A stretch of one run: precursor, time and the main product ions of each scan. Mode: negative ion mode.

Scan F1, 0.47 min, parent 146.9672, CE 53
61.988 = 100

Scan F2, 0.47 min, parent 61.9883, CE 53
61.988 = 100

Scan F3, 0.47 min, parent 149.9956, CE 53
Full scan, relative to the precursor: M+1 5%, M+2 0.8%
106.006 = 56,
111.025 = 22,
120.044 = 26,
149.996 = 100

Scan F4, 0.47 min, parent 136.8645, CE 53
79.958 = 22,
91.989 = 27,
99.927 = 39,
107.028 = 24,
118.158 = 26,
136.865 = 100

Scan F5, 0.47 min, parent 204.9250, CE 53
61.988 = 100,
62.777 = 9,
67.558 = 10,
69.219 = 9,
70.683 = 9,
83.295 = 12,
91.990 = 19,
122.148 = 11

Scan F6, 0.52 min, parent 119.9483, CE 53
61.988 = 100

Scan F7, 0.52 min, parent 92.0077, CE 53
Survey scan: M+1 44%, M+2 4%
50.431 = 100

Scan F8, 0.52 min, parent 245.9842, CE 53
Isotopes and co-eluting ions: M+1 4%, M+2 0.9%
61.988 = 100

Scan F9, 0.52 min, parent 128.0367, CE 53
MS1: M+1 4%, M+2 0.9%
54.407 = 10,
57.788 = 10,
67.616 = 11,
78.191 = 12,
79.125 = 11,
86.695 = 15,
91.992 = 23,
92.080 = 12,
107.456 = 12,
128.037 = 100

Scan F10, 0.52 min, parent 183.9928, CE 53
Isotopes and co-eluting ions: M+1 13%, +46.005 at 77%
68.996 = 100,
69.999 = 50,
91.992 = 10,
112.987 = 9,
113.990 = 23

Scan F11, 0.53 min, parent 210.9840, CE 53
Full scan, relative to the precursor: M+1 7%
59.428 = 41,
60.071 = 43,
61.668 = 48,
75.339 = 43,
75.854 = 42,
77.953 = 47,
81.465 = 50,
87.531 = 44,
91.992 = 100

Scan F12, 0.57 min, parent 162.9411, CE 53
61.988 = 100

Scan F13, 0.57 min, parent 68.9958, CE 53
69.010 = 100

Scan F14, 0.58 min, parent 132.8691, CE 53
68.996 = 100,
71.014 = 34,
112.987 = 9,
115.005 = 36,
124.873 = 10,
132.869 = 70

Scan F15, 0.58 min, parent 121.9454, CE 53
61.988 = 100

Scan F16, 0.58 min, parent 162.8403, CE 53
61.988 = 100,
95.041 = 5,
162.841 = 9

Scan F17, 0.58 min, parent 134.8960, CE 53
52.052 = 15,
65.015 = 33,
66.010 = 19,
82.035 = 15,
92.027 = 64,
99.927 = 100,
134.896 = 100

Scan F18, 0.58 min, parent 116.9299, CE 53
73.030 = 26,
91.989 = 8,
91.994 = 7,
99.927 = 100,
116.930 = 55

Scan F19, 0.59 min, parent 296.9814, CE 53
68.996 = 100,
91.988 = 46,
91.993 = 73,
94.952 = 32,
98.869 = 30,
183.013 = 45,
288.091 = 35

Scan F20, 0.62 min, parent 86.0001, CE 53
60.119 = 5,
63.712 = 5,
73.574 = 6,
83.838 = 5,
86.000 = 100

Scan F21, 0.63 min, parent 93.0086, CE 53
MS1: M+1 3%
52.040 = 19,
65.015 = 79,
65.998 = 35,
69.926 = 19,
93.010 = 100

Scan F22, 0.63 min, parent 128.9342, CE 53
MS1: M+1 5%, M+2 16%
52.548 = 20,
64.117 = 17,
77.875 = 19,
84.944 = 100,
94.798 = 19

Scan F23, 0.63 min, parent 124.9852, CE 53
55.980 = 4,
61.988 = 100,
74.982 = 5,
91.990 = 5,
96.962 = 6

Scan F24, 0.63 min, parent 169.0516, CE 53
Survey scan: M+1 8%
69.010 = 63,
81.129 = 55,
83.015 = 100,
138.244 = 59,
169.053 = 98

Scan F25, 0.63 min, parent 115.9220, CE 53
55.098 = 76,
60.667 = 86,
65.218 = 75,
85.451 = 92,
91.991 = 100,
92.929 = 87,
111.798 = 91

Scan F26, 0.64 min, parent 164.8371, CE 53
51.592 = 79,
56.205 = 64,
58.882 = 56,
60.404 = 70,
61.988 = 100,
98.218 = 80,
111.399 = 82,
136.722 = 99

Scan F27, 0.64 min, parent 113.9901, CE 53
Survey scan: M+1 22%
54.448 = 59,
56.699 = 47,
59.764 = 56,
68.996 = 87,
69.999 = 100,
75.847 = 49,
78.810 = 53

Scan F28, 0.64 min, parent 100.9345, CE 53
59.131 = 52,
61.989 = 100,
64.123 = 55,
64.625 = 61,
90.549 = 52

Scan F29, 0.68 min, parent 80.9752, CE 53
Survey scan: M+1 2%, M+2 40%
70.893 = 100

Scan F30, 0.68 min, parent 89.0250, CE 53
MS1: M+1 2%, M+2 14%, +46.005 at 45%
51.379 = 12,
89.025 = 100

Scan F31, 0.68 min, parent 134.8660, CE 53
59.907 = 8,
65.015 = 22,
92.026 = 39,
99.927 = 59,
134.867 = 100

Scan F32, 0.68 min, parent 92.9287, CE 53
63.931 = 27,
64.007 = 42,
65.015 = 100,
66.963 = 26,
92.929 = 47

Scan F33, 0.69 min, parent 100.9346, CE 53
52.568 = 93,
57.834 = 74,
61.667 = 74,
62.842 = 80,
66.073 = 71,
69.814 = 78,
71.251 = 83,
79.240 = 79,
82.328 = 100

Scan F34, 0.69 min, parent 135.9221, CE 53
59.251 = 11,
61.988 = 100,
72.145 = 13,
77.287 = 12,
91.990 = 54,
98.561 = 13

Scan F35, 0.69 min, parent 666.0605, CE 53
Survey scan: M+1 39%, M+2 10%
91.993 = 100,
159.949 = 25,
163.834 = 24,
480.266 = 25,
551.259 = 26,
666.062 = 34

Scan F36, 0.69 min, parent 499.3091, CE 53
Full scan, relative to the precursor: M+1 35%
54.979 = 10,
79.958 = 100,
91.992 = 56,
219.071 = 14,
302.170 = 11

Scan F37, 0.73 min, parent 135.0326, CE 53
65.015 = 28,
71.013 = 18,
91.993 = 32,
92.026 = 100,
99.927 = 89,
110.994 = 25,
113.047 = 20,
135.033 = 64

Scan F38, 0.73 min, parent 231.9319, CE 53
56.590 = 33,
72.658 = 40,
91.990 = 100,
91.995 = 42,
99.927 = 84,
110.835 = 41,
180.295 = 42,
210.577 = 42

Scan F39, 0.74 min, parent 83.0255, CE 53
58.831 = 10,
83.026 = 100

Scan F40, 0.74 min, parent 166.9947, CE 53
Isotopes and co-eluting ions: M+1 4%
60.983 = 16,
68.996 = 100,
91.990 = 30,
130.906 = 17

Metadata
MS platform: Thermo Q Exactive Orbitrap
Preparation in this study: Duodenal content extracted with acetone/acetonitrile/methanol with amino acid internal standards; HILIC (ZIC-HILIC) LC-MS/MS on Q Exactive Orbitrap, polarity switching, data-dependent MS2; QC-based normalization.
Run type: pooled QC
Run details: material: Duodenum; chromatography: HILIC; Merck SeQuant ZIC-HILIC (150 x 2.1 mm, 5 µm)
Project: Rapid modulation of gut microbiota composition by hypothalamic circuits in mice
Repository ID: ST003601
